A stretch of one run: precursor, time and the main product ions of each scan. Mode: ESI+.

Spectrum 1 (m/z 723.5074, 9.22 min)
m/z 723.5049|999  687.4406|39  686.4404|212  685.4395|649  519.2566|26  497.2710|40  495.2633|26  185.9584|88  184.8567|38  167.9466|44.

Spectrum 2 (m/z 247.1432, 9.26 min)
m/z 184.8593|62  165.0794|54  148.0494|322  125.0479|72  124.0450|999  107.9215|78  107.0123|51  104.9457|51  83.0096|39  80.8959|142.

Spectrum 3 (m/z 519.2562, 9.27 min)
m/z 519.2580|999  302.7872|22  244.8216|28  242.8198|30  198.8331|25  186.8602|19  184.8582|100  107.9201|28  82.8928|27  80.8953|43.

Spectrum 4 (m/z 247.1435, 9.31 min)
m/z 184.8589|51  165.0790|114  149.0547|47  148.0502|348  125.0443|78  124.0449|999  107.0153|172  104.9462|73  83.0081|76  80.8958|144.

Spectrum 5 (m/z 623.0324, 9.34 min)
m/z 623.0313|49  539.9998|45  392.9789|65  378.9624|36  268.9763|67  228.9581|999  226.8515|28  214.9402|120  186.9641|62  104.9462|36.

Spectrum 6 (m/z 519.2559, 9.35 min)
m/z 519.2550|828  270.9856|135  269.9808|127  268.9777|250  228.9588|313  187.9678|340  186.9641|967  128.9127|179  105.9496|181  104.9462|999.

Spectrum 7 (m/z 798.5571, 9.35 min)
m/z 556.9906|72  538.5135|63  474.9850|168  418.9822|61  392.9791|552  268.9770|467  254.9600|207  228.9580|999  186.9653|196  104.9457|88.

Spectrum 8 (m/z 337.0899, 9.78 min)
m/z 292.9669|750  274.9554|521  256.9442|253  244.1430|338  215.9580|470  197.9441|767  179.9309|318  116.9420|335  110.0262|999  98.9282|750.

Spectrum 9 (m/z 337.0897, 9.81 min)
m/z 292.9660|956  274.9553|406  256.9419|355  215.9579|879  197.9452|995  179.9318|640  116.9414|463  110.0262|999  101.9035|443  98.9284|579.

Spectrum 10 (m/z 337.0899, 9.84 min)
m/z 292.9658|686  274.9554|381  244.1417|348  215.9573|971  197.9445|999  179.9324|590  116.9428|354  110.0259|770  101.9028|530  98.9281|614.

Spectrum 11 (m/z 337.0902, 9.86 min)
m/z 337.0913|381  292.9665|679  274.9555|335  215.9584|999  197.9447|906  179.9316|555  116.9423|382  110.0265|791  101.9034|507  98.9280|576.

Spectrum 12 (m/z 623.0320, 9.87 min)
m/z 623.0314|999  558.0120|305  540.0023|825  477.9831|349  475.9880|170  455.9787|127  415.9650|112  413.9678|116  393.9607|165  331.9386|99.

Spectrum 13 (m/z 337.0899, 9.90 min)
m/z 337.0882|207  292.9685|423  274.9578|249  215.9581|794  197.9443|999  179.9321|578  119.9186|210  110.0261|486  101.9040|467  98.9286|393.

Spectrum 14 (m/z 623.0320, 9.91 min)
m/z 623.0322|999  558.0153|342  540.0035|860  477.9831|384  475.9872|191  455.9811|145  415.9637|126  413.9672|123  393.9590|183  331.9357|84.

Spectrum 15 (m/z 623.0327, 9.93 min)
m/z 623.0317|999  558.0137|259  541.0057|94  540.0023|822  477.9832|290  475.9904|163  455.9806|157  415.9646|88  413.9667|113  393.9596|157.

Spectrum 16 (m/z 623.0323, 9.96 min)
m/z 623.0322|999  558.0133|294  541.0060|82  540.0017|833  477.9840|356  475.9875|166  455.9788|136  415.9652|109  413.9648|116  393.9610|130.

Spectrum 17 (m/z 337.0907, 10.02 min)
m/z 337.0874|270  274.9568|250  215.9580|999  197.9452|826  179.9331|487  119.9186|265  116.9420|212  110.0275|237  101.9033|714  98.9277|447.

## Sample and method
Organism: Bacteroides thetaiotaomicron
Acquired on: impact HD
This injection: setting: anaerobic; time: 48 h; strain: VPI-5482; treatment: coffee extract; medium: diluted BHI; extract: 50% methanol-water
Study: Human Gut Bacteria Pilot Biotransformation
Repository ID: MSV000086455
